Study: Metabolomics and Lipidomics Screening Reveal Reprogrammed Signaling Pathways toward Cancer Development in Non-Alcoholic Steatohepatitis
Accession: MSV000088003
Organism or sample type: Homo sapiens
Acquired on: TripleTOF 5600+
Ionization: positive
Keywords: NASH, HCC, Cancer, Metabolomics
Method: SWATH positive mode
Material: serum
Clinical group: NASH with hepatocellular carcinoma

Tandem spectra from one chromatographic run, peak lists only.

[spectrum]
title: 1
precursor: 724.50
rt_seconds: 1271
Peak m/z|height [%]
184.0721|81.30
185.0766|7.46
309.2776|2.81
503.3063|2.17
540.4678|3.68
654.4321|2.10
664.4706|4.14
665.4647|2.93
680.4412|13.67
681.4429|5.00
682.4447|2.70
700.3708|2.16
701.4052|3.01
701.5596|100.00
702.5618|60.84
703.4105|2.74
703.5637|22.39
704.5683|7.10
705.5720|2.22
706.4990|2.40
708.4774|3.16
711.4205|2.67
711.4818|4.43
713.4966|10.54
714.4992|7.03
715.4990|3.48
716.4955|4.17
717.5165|4.60
719.5605|4.53
720.5552|2.15
721.4286|2.20

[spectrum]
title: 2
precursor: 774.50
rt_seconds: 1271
Peak m/z|height [%]
184.0720|59.03
309.2786|65.67
723.5374|27.47
751.4623|22.46
751.5457|40.62
752.4836|29.22
753.4974|37.65
755.5593|21.96
757.4207|26.83
757.5228|32.30
758.2218|38.40
758.5627|65.28
759.2236|32.37
759.5607|43.33
760.2349|39.04
760.5002|59.57
760.5764|37.82
761.0120|23.83
761.2316|31.13
761.4203|23.89
761.5325|65.28
762.4550|33.08
762.5547|28.12
763.5793|24.54
764.5338|24.52
765.5419|38.60
767.4899|100.00
768.4950|36.82
769.5096|40.53
770.5294|42.43
771.4965|24.04
772.5782|39.94
774.5021|38.77

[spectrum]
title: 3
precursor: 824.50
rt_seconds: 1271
Peak m/z|height [%]
184.0722|43.73
309.2801|100.00
550.5061|24.24
566.5217|36.23
568.5300|23.93
739.5140|27.34
796.5371|34.38
800.5847|27.56
801.5898|24.13
802.5889|30.20
803.6032|39.70
804.5417|60.64
805.0334|37.28
805.5341|61.62
806.5504|46.73
807.4629|22.52
807.5601|25.93
808.5244|35.50
809.3939|25.24
811.5248|85.21
812.5317|49.61
813.5180|32.15
813.5826|33.94
813.6830|23.45
814.4731|27.05
814.5506|55.81
815.4990|46.97
815.6809|26.98
816.6066|53.17
817.5822|33.96
818.4848|25.32
819.5279|37.35
819.6965|28.86
821.5460|22.77

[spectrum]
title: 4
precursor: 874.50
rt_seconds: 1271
Peak m/z|height [%]
503.3132|19.91
575.5052|16.61
599.4997|100.00
600.5069|45.73
601.5125|20.13
739.5234|21.19
850.5523|15.14
851.5034|24.58
852.5475|17.70
853.5630|66.41
854.5688|34.20
855.5545|50.63
856.5534|26.54
857.5303|24.07
858.5568|17.79
859.5438|72.31
860.4229|14.65
860.5100|27.93
860.5706|25.42
861.5070|15.26
862.5551|15.91
864.5653|43.97
865.5312|19.04
866.5110|22.96
867.5303|19.10
869.3432|21.64
869.4845|26.78
869.5682|22.95
870.5502|63.96
871.0900|24.23
871.5280|20.42
871.6023|28.12

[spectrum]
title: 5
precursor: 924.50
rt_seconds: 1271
Peak m/z|height [%]
507.2864|45.87
515.3642|41.70
623.4985|52.73
625.5118|65.19
627.5280|77.69
739.5052|100.00
810.2992|42.14
885.5428|48.22
900.5905|75.88
901.5897|80.57
902.6068|86.77
903.4528|50.63
903.5809|80.42
904.2670|42.07
904.5575|50.73
905.5109|93.51
905.5770|63.77
907.2557|86.72
907.5275|93.36
907.6409|48.93
908.4700|54.79
909.5233|42.48
909.5947|44.60
910.3276|48.68
910.5544|91.60
911.5822|65.92
912.6206|49.15
913.5318|48.97
914.2871|46.51
916.4649|50.83
919.4249|53.37
919.5085|57.71
921.5062|46.90
922.0116|51.37

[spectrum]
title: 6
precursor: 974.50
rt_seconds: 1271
Peak m/z|height [%]
489.3524|37.28
491.3546|41.53
503.3253|37.74
505.3308|61.18
507.3634|39.31
509.3412|37.89
513.3478|77.78
515.3296|61.72
525.2927|41.50
527.3067|37.18
531.3477|70.12
541.2717|39.14
543.2841|48.41
551.3057|53.22
567.2786|41.53
569.2953|36.77
571.3326|49.39
739.5258|77.29
950.9047|39.60
952.5675|35.96
953.5963|61.91
955.6050|39.70
955.6729|100.00
956.2409|42.04
959.5485|46.09
961.3987|46.04
962.6593|40.04
963.5172|46.00
966.6570|60.50
967.6227|36.16
968.6487|56.25
970.5977|46.36
972.6658|76.51

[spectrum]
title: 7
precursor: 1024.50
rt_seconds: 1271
Peak m/z|height [%]
505.3300|40.92
513.3481|44.41
515.3735|39.58
519.3928|65.28
529.3243|43.75
531.3497|100.00
533.3804|45.58
541.3931|74.22
545.3038|56.69
546.3422|44.26
551.3155|58.74
561.4134|43.04
565.2834|68.21
567.2841|61.57
575.3765|70.95
577.3906|47.36
595.3173|51.76
596.3337|40.50
597.3472|53.81
623.3162|45.41
739.5096|53.42
1001.7039|52.83
1002.6402|50.54
1004.5770|65.23
1005.5739|62.65
1005.6428|40.94
1006.6497|65.04
1007.7197|81.40
1008.6059|45.68
1010.5779|55.52
1013.6081|57.86
1015.4493|43.24
1015.6540|62.84
1017.6053|52.93
1018.6782|75.00
1021.7098|53.03

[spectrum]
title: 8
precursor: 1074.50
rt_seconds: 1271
Peak m/z|height [%]
541.2890|46.29
557.3506|45.58
562.3116|40.36
569.2936|54.49
577.3975|42.90
579.3765|41.31
595.3427|38.06
597.3404|34.91
599.3552|45.14
611.3097|44.04
613.3212|38.65
623.3174|39.31
625.3012|37.55
739.5049|56.35
1051.3689|73.58
1052.5997|36.82
1053.6136|71.78
1056.6232|60.06
1058.6422|46.14
1059.5266|46.39
1059.6650|100.00
1060.6516|50.93
1062.5286|46.24
1062.6307|42.02
1063.7495|72.22
1064.6323|51.12
1064.8246|41.65
1065.6787|86.28
1066.6433|37.06
1067.6398|39.72
1068.6860|56.10
1069.6006|74.56
1069.6666|49.10
1071.6851|65.23

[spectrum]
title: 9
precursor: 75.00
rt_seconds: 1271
Peak m/z|height [%]
51.0225|6.60
53.0028|17.69
53.0405|6.61
54.0072|2.27
55.0554|6.08
58.0304|2.29
59.0495|100.00
60.0494|7.77
60.0819|2.44
61.0285|16.92
65.0382|6.46
68.0494|4.04
69.0441|24.69
70.0642|5.37
72.0809|5.46
73.0666|3.30

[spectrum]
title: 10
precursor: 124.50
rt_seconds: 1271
Peak m/z|height [%]
53.0350|8.59
55.0544|8.80
57.0683|7.95
58.0641|28.08
59.0481|100.00
59.0712|16.27
61.0284|8.55
65.0374|52.00
67.0502|11.57
70.0627|12.13
71.0470|8.09
72.0797|22.96
73.0630|62.35
77.0374|25.71
79.0541|12.48
80.0476|10.60
81.0683|15.80
86.0575|9.73
89.0600|7.87
91.0532|17.19
92.0456|7.53
93.0326|10.16
93.0571|11.82
105.0642|8.52
106.0636|16.28
107.0736|16.35
108.0797|28.10
109.0105|7.82
115.0520|8.94
116.0661|13.18
118.0829|73.49
119.0821|12.43
120.0802|11.55
121.0277|42.92
121.0880|12.51
122.0951|38.82

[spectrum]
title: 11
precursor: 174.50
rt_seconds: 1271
Peak m/z|height [%]
57.0684|10.83
59.0485|12.29
73.0629|20.04
77.0379|13.45
79.0530|8.79
81.0688|9.95
89.0570|8.45
91.0535|20.73
93.0647|11.36
95.0833|8.48
97.0611|8.11
102.0895|14.69
112.8938|10.99
117.0625|9.67
121.0980|8.29
125.0920|7.83
130.0661|9.11
135.0436|12.00
135.1040|19.40
141.0708|9.47
149.0219|60.16
150.1283|8.65
152.1429|16.27
158.0963|12.95
158.1521|100.00
159.0898|10.23
159.1529|15.44
160.0703|9.83
161.0995|10.43
162.1183|7.78
163.0379|17.43
163.1259|15.03
164.0648|7.86
168.0795|9.73
171.0924|12.60
171.1469|9.53

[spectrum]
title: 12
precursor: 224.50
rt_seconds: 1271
Peak m/z|height [%]
55.0541|9.56
57.0695|13.06
67.0536|13.15
81.0696|12.13
91.0539|17.30
93.0714|14.82
95.0853|16.96
105.0704|10.24
107.0853|9.71
111.1170|8.79
117.0675|9.00
119.0850|12.26
121.0288|13.53
121.1047|13.73
129.0700|11.35
131.0849|9.79
133.1026|10.81
135.0801|9.45
135.1188|12.59
145.1013|14.56
149.0246|86.87
155.0715|14.53
159.0655|23.90
163.1494|16.48
177.0548|18.25
177.1267|14.16
204.1610|9.06
205.1599|100.00
206.1641|13.20
207.0345|11.09
207.1783|11.98
217.1079|17.20
218.1176|10.11
219.1729|18.18
220.1837|27.66
222.1156|10.23

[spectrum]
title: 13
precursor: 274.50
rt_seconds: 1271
Peak m/z|height [%]
57.0701|2.92
67.0547|2.08
95.0855|2.23
121.0285|4.21
133.1019|2.40
149.0241|100.00
150.0277|13.51
201.0469|2.16
205.0854|6.25
256.2986|6.73
259.2090|2.16
270.2804|5.46
271.2834|2.22

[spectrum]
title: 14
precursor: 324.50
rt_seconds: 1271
Peak m/z|height [%]
69.0703|20.03
95.0856|24.89
107.0718|22.95
109.1012|21.72
112.8948|29.13
121.1020|27.05
133.0954|44.17
135.1154|26.39
147.0792|45.83
151.0992|49.39
159.1169|28.59
171.1245|24.04
197.9232|22.61
239.1813|24.74
251.2043|28.25
253.2150|28.54
277.2180|61.13
279.2303|35.55
281.2505|23.62
285.2435|23.90
287.2151|22.28
295.2300|20.31
297.2437|26.76
301.1415|38.48
303.2249|20.39
304.3015|73.83
305.2425|36.30
306.2516|31.13
307.2252|20.61
307.2564|39.82
309.2361|58.15
311.2578|100.00
312.2580|39.26
313.2354|26.68
317.1164|60.60
319.2772|54.74

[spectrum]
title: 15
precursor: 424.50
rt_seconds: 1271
Peak m/z|height [%]
129.0168|29.03
133.0927|29.74
185.0800|43.65
239.1473|47.85
259.1508|25.93
273.0627|22.00
279.2280|29.35
333.2758|22.09
357.2785|27.29
359.2951|25.39
361.3076|34.67
375.2916|26.42
377.3140|42.72
383.2920|38.21
385.3073|62.35
387.3212|44.12
389.3116|33.08
391.3205|27.86
399.3215|20.19
401.3233|48.46
403.3192|100.00
404.3208|27.44
405.3192|77.05
407.3324|30.93
409.3098|27.88
411.3167|20.62
413.2258|58.98
413.3218|42.21
415.2774|52.73
415.3405|92.19
416.3016|21.98
417.2952|24.80
419.3118|53.86
420.3224|30.52
421.3331|71.14
422.3401|27.71

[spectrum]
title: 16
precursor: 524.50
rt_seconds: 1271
Peak m/z|height [%]
223.1656|20.94
277.2140|20.65
281.0496|40.06
327.2014|36.13
377.2661|23.56
405.2971|22.17
457.3629|36.13
465.3646|21.26
473.3587|37.26
475.3769|54.83
476.3786|24.49
483.3796|29.08
491.3696|36.33
493.3878|39.84
499.3745|20.42
501.2949|21.42
501.3919|100.00
502.3953|48.41
503.3223|85.69
503.3986|26.15
504.3203|28.74
505.3256|70.46
506.3275|23.18
507.3493|60.84
508.3547|28.66
509.3551|51.81
511.3442|27.54
513.3535|72.27
514.3594|24.48
515.3655|83.59
516.3723|34.20
517.3825|51.03
519.4010|69.87
520.4028|34.84
521.3201|25.90
521.4140|20.02

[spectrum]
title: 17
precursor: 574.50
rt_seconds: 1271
Peak m/z|height [%]
279.2291|29.17
371.2274|33.47
501.3958|18.02
517.3814|31.59
518.3932|16.09
519.4030|25.39
535.3995|21.66
537.4144|23.97
538.4153|16.83
550.6268|69.82
551.3668|17.52
551.6304|39.67
553.3287|23.63
553.4108|34.35
554.4218|15.94
555.3513|43.82
555.4261|15.69
556.3478|18.30
557.3650|100.00
558.3684|36.25
559.3914|82.62
559.4646|41.72
560.3976|31.59
560.4721|22.86
561.4043|44.73
561.4838|21.39
562.4165|21.44
563.4236|20.13
565.3545|14.03
567.2885|19.74
569.2980|29.35
569.4154|21.47
570.4572|84.28
571.3366|42.50
571.4550|37.18
572.3402|15.73

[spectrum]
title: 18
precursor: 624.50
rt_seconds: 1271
Peak m/z|height [%]
184.0735|27.01
307.0808|29.27
355.0715|43.60
356.0726|19.08
381.1542|25.80
415.2549|29.15
437.2170|57.95
438.2163|17.44
511.2930|59.63
585.3626|35.60
600.4919|15.47
601.3912|18.16
602.4006|29.44
603.4075|33.95
605.4209|40.60
606.4438|34.81
607.3467|79.47
607.4377|20.04
608.3448|35.89
609.3619|17.53
609.4618|22.77
610.1822|59.87
611.1814|34.98
611.3519|54.16
612.1770|22.00
613.3290|27.35
613.4332|26.14
614.4838|100.00
615.4731|72.48
616.4537|27.30
617.3846|18.72
617.4458|42.15
618.4402|22.34
619.4784|72.23
620.4780|32.91
621.4052|27.25

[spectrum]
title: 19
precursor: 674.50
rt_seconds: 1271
Peak m/z|height [%]
133.0844|4.79
184.0717|100.00
309.2789|5.85
429.0874|7.68
430.0900|6.14
459.2802|8.48
641.4747|4.73
650.4490|12.63
651.3105|5.29
651.4290|15.33
652.4313|9.20
653.4398|11.74
654.4299|6.74
655.3818|7.18
656.4525|5.93
657.3654|4.54
657.4319|10.93
658.3862|4.64
658.5038|39.45
659.4030|14.90
659.5194|17.20
660.4341|5.39
661.4041|25.95
662.4142|6.14
663.4194|25.17
664.4473|9.09
665.4326|13.16
666.4345|10.02
667.3799|7.70
668.4492|4.75
669.4044|6.63
670.4389|6.45
671.4142|12.21
672.4492|4.97

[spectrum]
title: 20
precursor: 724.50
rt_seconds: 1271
Peak m/z|height [%]
184.0732|73.88
185.0759|7.13
309.2769|4.24
540.4673|2.53
664.4581|4.47
680.4383|10.41
681.4509|4.10
683.5578|2.03
701.4090|2.16
701.5583|100.00
702.5618|57.86
703.5639|22.44
704.5637|7.99
705.4805|2.73
705.5595|2.78
706.5372|2.55
707.4957|2.11
711.4696|4.23
712.5006|2.07
713.4994|6.33
714.5063|3.66
715.4286|2.79
716.4889|2.87
717.5298|3.91
719.5623|4.00
720.5811|2.96
722.5239|2.55

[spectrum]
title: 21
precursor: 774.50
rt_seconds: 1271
Peak m/z|height [%]
184.0742|57.23
309.2763|44.31
723.5526|21.72
750.5547|22.18
751.4974|21.15
752.5232|36.50
753.4797|20.10
753.5496|20.08
755.4644|24.35
757.5258|22.80
758.2271|42.97
758.5630|55.57
759.2280|32.91
759.5833|39.36
760.2318|27.54
760.5077|49.00
760.5737|27.15
761.0109|37.77
761.4888|23.89
761.5738|57.91
763.5261|24.51
765.5235|22.39
766.5242|23.46
767.4921|100.00
768.4926|50.88
769.4952|33.62
770.5197|57.13
771.5562|38.53
772.5660|49.88

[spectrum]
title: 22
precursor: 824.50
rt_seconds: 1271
Peak m/z|height [%]
184.0712|58.30
309.2769|94.92
552.5380|39.21
566.5110|33.86
739.5105|52.88
796.0239|33.28
800.5710|56.88
801.5965|33.45
803.4149|43.36
804.5351|73.93
805.0365|53.27
805.5304|59.23
809.4730|45.46
809.5488|29.74
811.5130|100.00
812.5374|88.18
813.4739|31.67
813.5647|69.24
814.5476|58.45
814.9875|30.69
815.4867|41.65
815.5888|63.57
816.5636|58.64
816.7024|49.63
817.4176|39.67
818.5320|47.71
819.5430|37.74
821.5551|31.81
822.6071|37.72

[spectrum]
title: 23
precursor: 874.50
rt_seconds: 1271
Peak m/z|height [%]
599.4994|100.00
600.5090|37.18
601.5155|14.67
623.5099|12.20
718.4161|16.50
797.5620|15.86
850.5430|21.12
851.4171|11.13
851.5460|21.17
851.6507|12.72
853.5466|19.09
854.5129|13.79
855.0255|13.23
855.5740|29.79
856.5609|19.13
856.6655|11.60
857.5302|17.03
857.5940|13.31
858.5248|19.08
859.5320|33.11
860.5526|19.69
861.5547|14.39
862.5806|17.03
863.5200|36.87
865.5317|11.69
866.5358|18.08
867.6078|12.73
868.5174|11.71
869.5576|19.25
870.5145|17.14
870.5741|12.85
871.5519|26.22
872.6116|26.81

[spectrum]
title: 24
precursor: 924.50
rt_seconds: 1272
Peak m/z|height [%]
503.3115|100.00
515.3950|46.95
623.5002|53.66
625.5215|47.71
883.5317|54.05
900.5714|42.31
901.5660|76.81
902.5373|89.65
903.5485|57.42
905.5256|77.44
906.2397|94.73
906.6353|59.86
907.4579|44.63
907.5397|59.77
908.2093|49.80
908.5300|42.24
908.5988|52.54
909.2151|52.44
909.5563|59.96
910.5214|54.64
911.0384|45.09
912.0131|44.75
912.4566|64.89
913.6624|69.68
916.4369|54.83
917.4045|77.49
918.2419|44.90
919.4539|82.76
919.5448|77.93
920.4286|49.95
921.4657|65.23
921.6212|95.46
921.9885|47.80
922.5369|62.94

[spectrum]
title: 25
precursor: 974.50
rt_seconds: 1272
Peak m/z|height [%]
487.3478|55.37
515.3653|80.18
516.3752|45.70
519.2809|41.75
529.3331|69.48
533.3821|54.15
567.2797|61.72
569.3012|51.86
739.5172|100.00
852.8945|43.77
951.6489|51.42
953.6702|62.11
954.6478|69.68
954.9373|70.07
956.6379|46.63
957.5408|64.75
958.1449|59.47
958.6270|57.03
959.6597|54.64
960.1163|61.96
960.4139|64.84
960.5510|57.03
961.4421|59.72
962.5596|51.71
963.3309|51.71
963.6631|46.68
964.5074|83.30
964.7275|73.10
965.5430|46.85
966.6123|56.98
967.6117|41.65
968.5361|52.25
969.6347|57.32
970.5545|59.86
971.4995|57.23
972.4578|51.95

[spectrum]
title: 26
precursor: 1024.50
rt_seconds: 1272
Peak m/z|height [%]
515.3738|89.06
518.2938|48.14
525.3083|75.34
531.2820|43.51
533.3338|64.84
543.2866|49.29
551.3090|65.92
553.3341|40.58
555.3608|40.28
557.3557|57.08
559.2535|40.43
559.4059|44.51
567.2955|46.53
573.3564|40.94
591.3341|41.75
739.5192|70.46
1000.6996|44.60
1001.0289|83.59
1002.6633|52.10
1002.9780|49.22
1003.6002|64.26
1003.6873|49.24
1005.5902|94.58
1006.6458|42.21
1009.5750|44.80
1009.6568|74.41
1010.7228|49.41
1011.5327|54.35
1011.6554|54.49
1013.6823|49.49
1017.5092|42.43
1018.6807|59.62
1019.7346|52.39
1021.6428|72.46
1021.7387|47.49
1022.6282|100.00

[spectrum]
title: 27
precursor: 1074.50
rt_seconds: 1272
Peak m/z|height [%]
531.3278|43.51
569.2957|42.19
575.3734|32.96
579.3472|36.28
613.3284|61.62
629.3365|32.57
631.3085|39.14
635.3278|34.57
739.5054|74.71
1051.6521|61.18
1053.5475|37.92
1053.6599|44.60
1055.2833|33.74
1055.6438|100.00
1057.5991|57.28
1059.6991|36.18
1060.0521|38.04
1060.6638|44.65
1060.8313|42.29
1061.7125|46.95
1062.6191|42.72
1063.6451|44.82
1064.5216|51.12
1064.7097|83.06
1066.7128|53.27
1067.5975|53.37
1068.5686|59.96
1068.7241|95.95
1069.5621|40.60
1069.6482|40.60
1070.6698|38.23
1070.9563|46.73
1071.6404|34.01
1071.7512|42.92
1072.6847|62.01

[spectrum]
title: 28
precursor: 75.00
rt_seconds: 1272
Peak m/z|height [%]
51.0247|4.20
53.0024|18.62
53.0380|5.01
55.0544|4.71
58.0321|2.86
58.0652|4.91
59.0494|100.00
60.0499|8.03
60.0797|3.27
61.0283|9.00
63.0224|2.96
65.0381|5.69
69.0451|11.51
70.0642|6.70
72.0440|2.78
72.0802|2.59

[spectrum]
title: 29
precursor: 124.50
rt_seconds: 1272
Peak m/z|height [%]
55.0532|11.80
58.0255|17.66
58.0644|22.80
59.0479|100.00
59.0712|15.83
61.0639|5.90
65.0374|34.11
67.0463|8.98
68.9764|6.87
72.0804|10.05
73.0632|47.02
77.0377|19.10
78.0348|8.71
79.0508|16.85
80.0494|7.45
81.0654|6.80
86.0587|9.86
91.0539|13.00
93.0338|11.33
93.0578|12.77
100.0741|7.19
106.0657|10.14
107.0719|7.82
108.0804|16.52
109.0081|20.13
111.0472|13.11
114.0896|8.91
115.0543|9.71
116.0584|7.72
117.0602|7.34
118.0842|71.73
119.0855|9.98
120.0562|6.59
120.0766|12.04
121.0297|27.08
122.0954|24.69

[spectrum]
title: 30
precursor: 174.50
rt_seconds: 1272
Peak m/z|height [%]
57.0716|11.71
59.0494|13.04
65.0382|8.77
73.0650|23.45
77.0370|8.38
91.0549|8.47
93.0665|8.35
102.0925|14.40
115.0554|10.93
117.0625|10.78
118.0703|9.60
120.0822|9.47
121.0295|12.94
123.1171|10.57
131.0833|8.37
133.1028|12.28
135.0435|12.12
135.1035|18.58
137.0956|8.79
142.0759|10.27
143.0849|8.22
149.0256|50.24
149.1182|9.80
151.0979|8.17
157.0875|11.17
158.0983|14.90
158.1548|100.00
159.0830|8.13
159.1577|14.72
160.1024|8.68
162.1147|17.24
163.0406|12.19
163.1273|18.38
169.1226|8.64
170.0987|12.42
171.0995|10.73

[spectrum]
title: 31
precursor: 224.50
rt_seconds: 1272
Peak m/z|height [%]
67.0536|12.83
69.0701|9.94
77.0379|12.26
81.0710|10.06
87.0447|9.91
93.0711|9.74
95.0864|10.37
112.8954|9.02
119.0827|13.31
121.0275|15.72
121.1024|10.23
129.0682|19.01
133.1003|9.78
137.0976|9.30
145.1020|18.88
147.1138|13.43
149.0237|100.00
149.1345|9.42
151.1116|9.12
155.0680|11.55
159.0669|32.10
163.1471|11.88
169.1001|13.38
173.0781|13.57
177.0578|19.41
177.1286|12.01
189.1326|13.11
203.1392|11.76
205.1583|85.11
206.1645|14.51
207.1779|11.41
208.1384|9.12
214.0918|13.93
217.1053|27.42
219.1760|15.73
220.1847|20.48

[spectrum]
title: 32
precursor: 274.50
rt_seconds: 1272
Peak m/z|height [%]
57.0684|3.28
95.0832|2.12
121.0272|2.53
121.1016|2.00
133.0977|2.02
149.0227|100.00
150.0257|15.62
205.0853|7.94
256.3007|5.84
270.2806|6.96

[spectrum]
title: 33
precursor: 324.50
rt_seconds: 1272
Peak m/z|height [%]
57.0686|29.08
69.0688|22.45
95.0836|28.59
98.9827|27.83
107.0816|26.39
109.1007|20.90
112.8929|39.31
114.8919|22.00
121.0990|27.00
123.1186|23.86
131.0846|21.15
133.0981|32.91
139.0025|24.79
147.0780|44.29
147.1151|21.81
151.0979|46.75
185.1213|21.66
195.1087|21.57
199.1677|25.29
241.1792|23.19
253.2165|31.84
277.2122|29.96
279.2283|35.86
281.2102|20.85
301.1376|65.87
302.1414|22.50
302.2075|20.67
304.2997|100.00
307.2574|22.73
309.2432|22.86
311.2584|82.91
312.2572|33.50
317.1129|50.68
317.2104|21.24
319.2805|31.27
321.2277|29.54

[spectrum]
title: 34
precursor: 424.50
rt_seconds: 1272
Peak m/z|height [%]
129.0175|34.03
133.0907|31.42
185.0795|44.92
239.1483|55.52
259.1536|29.35
273.0834|26.07
281.2381|25.78
333.2804|20.23
357.2820|31.27
359.2936|23.66
361.3094|29.98
367.2993|22.17
373.3112|27.15
375.3140|51.27
377.3109|28.69
383.2979|20.76
385.3109|83.30
387.3172|42.80
389.3105|42.38
395.3103|24.17
401.3079|58.25
402.3247|21.50
403.3222|100.00
404.3249|38.67
405.3278|98.14
407.3237|33.40
411.3247|28.54
413.2321|43.14
413.3134|51.71
415.2773|54.20
415.3487|92.92
417.3486|37.04
419.3120|62.26
420.3159|21.12
421.3304|96.34
422.3480|24.05

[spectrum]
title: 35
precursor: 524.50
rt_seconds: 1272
Peak m/z|height [%]
223.1676|22.13
277.2156|20.02
281.0504|39.11
327.2023|36.69
341.2476|18.01
359.2652|18.63
377.2700|27.03
405.2938|22.02
439.3506|21.04
457.3674|37.33
465.3678|22.84
473.3610|39.28
475.3794|60.01
476.3790|18.58
483.3799|26.51
491.3708|42.80
493.3865|37.72
499.3728|19.95
501.3926|100.00
502.3960|39.58
503.3216|79.30
503.4023|27.29
504.3203|28.83
505.3286|61.08
506.3294|17.59
507.3502|51.32
508.3719|26.54
509.3493|56.54
513.3533|51.90
514.3578|24.15
515.3692|81.25
516.3743|30.76
517.3846|34.01
519.3994|60.60
520.4064|21.52
521.4100|18.80

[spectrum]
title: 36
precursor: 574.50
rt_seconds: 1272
Peak m/z|height [%]
133.0840|15.04
279.2295|30.76
371.2246|34.96
517.3875|31.47
519.4011|25.46
535.3984|21.12
537.4034|22.13
550.6271|78.27
551.3633|33.18
551.6270|33.42
552.3887|21.48
553.3187|22.29
553.4028|32.89
554.4084|16.48
555.3496|61.38
556.3439|16.83
557.3632|100.00
557.4521|14.06
558.3660|48.44
559.3894|95.61
559.4673|35.06
560.3940|34.67
560.4629|21.78
561.4042|36.82
561.4884|26.20
562.4229|28.30
563.3537|16.81
563.4165|23.11
565.3516|18.37
567.2882|17.44
569.3021|28.71
570.4542|91.75
571.3344|43.99
571.4567|32.64

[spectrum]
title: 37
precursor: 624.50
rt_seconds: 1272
Peak m/z|height [%]
184.0712|29.71
307.0797|32.96
355.0703|42.66
381.1520|23.49
415.2526|34.02
437.2149|56.37
511.2883|55.84
512.2902|21.57
585.3608|40.73
601.3760|36.19
602.3859|36.05
603.3965|45.17
605.4224|60.27
606.4394|35.02
607.3453|100.00
607.4384|25.34
608.3455|40.68
609.3423|20.92
609.4481|22.25
610.1821|60.38
611.1816|38.56
611.3506|31.59
612.1801|36.87
612.3392|18.75
613.3344|22.95
613.4305|28.18
614.4811|97.41
615.4695|73.16
616.4572|31.33
617.3777|33.31
617.4517|40.97
618.4618|18.17
619.3882|18.89
619.4777|71.42
620.4834|28.10
621.4127|42.08

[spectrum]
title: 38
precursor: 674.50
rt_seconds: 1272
Peak m/z|height [%]
184.0742|100.00
309.2818|4.07
429.0937|9.92
459.2850|6.59
616.1821|4.13
641.4844|4.58
650.4607|6.26
651.4337|18.07
653.3138|4.06
653.4205|14.14
654.4363|6.65
655.4163|5.18
656.4058|4.06
657.4250|17.35
658.5055|30.32
659.4362|19.10
659.5097|12.81
660.4164|6.87
661.2820|6.50
661.4063|12.00
662.2877|4.27
663.4263|23.96
664.4520|9.13
665.4289|13.57
666.4446|5.87
667.4305|7.08
668.3948|3.92
669.4008|5.33
670.4431|6.17
671.4185|3.84
672.4409|6.54

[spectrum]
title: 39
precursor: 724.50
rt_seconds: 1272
Peak m/z|height [%]
184.0733|71.92
185.0766|8.58
309.2784|4.23
540.4861|2.04
664.4752|4.71
680.4391|6.17
681.4546|2.47
701.5589|100.00
702.5616|48.88
703.4236|2.57
703.5596|21.08
704.5618|6.71
705.5853|2.02
708.4879|2.16
709.4256|3.29
711.4734|2.30
713.5063|3.89
714.4985|5.52
716.4822|5.25
717.5361|2.63
719.5731|3.04
720.5607|2.22
722.4980|2.59

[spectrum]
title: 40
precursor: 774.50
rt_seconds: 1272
Peak m/z|height [%]
184.0722|58.50
309.2810|38.43
615.4798|15.78
737.4915|18.33
750.4734|16.64
751.5710|23.96
752.5106|31.81
753.4870|43.48
755.5308|21.04
757.5193|33.37
758.2216|33.40
758.5663|37.82
759.2405|31.47
759.4381|17.64
759.5723|20.20
760.2221|26.51
760.5235|45.29
761.0020|37.92
761.2201|22.57
761.5278|50.24
762.5761|33.06
764.4964|20.69
765.5085|28.61
766.5284|17.74
767.4904|100.00
768.4968|57.91
769.4905|18.26
771.5070|50.00
772.5209|29.27
772.5890|25.24
774.5099|23.80
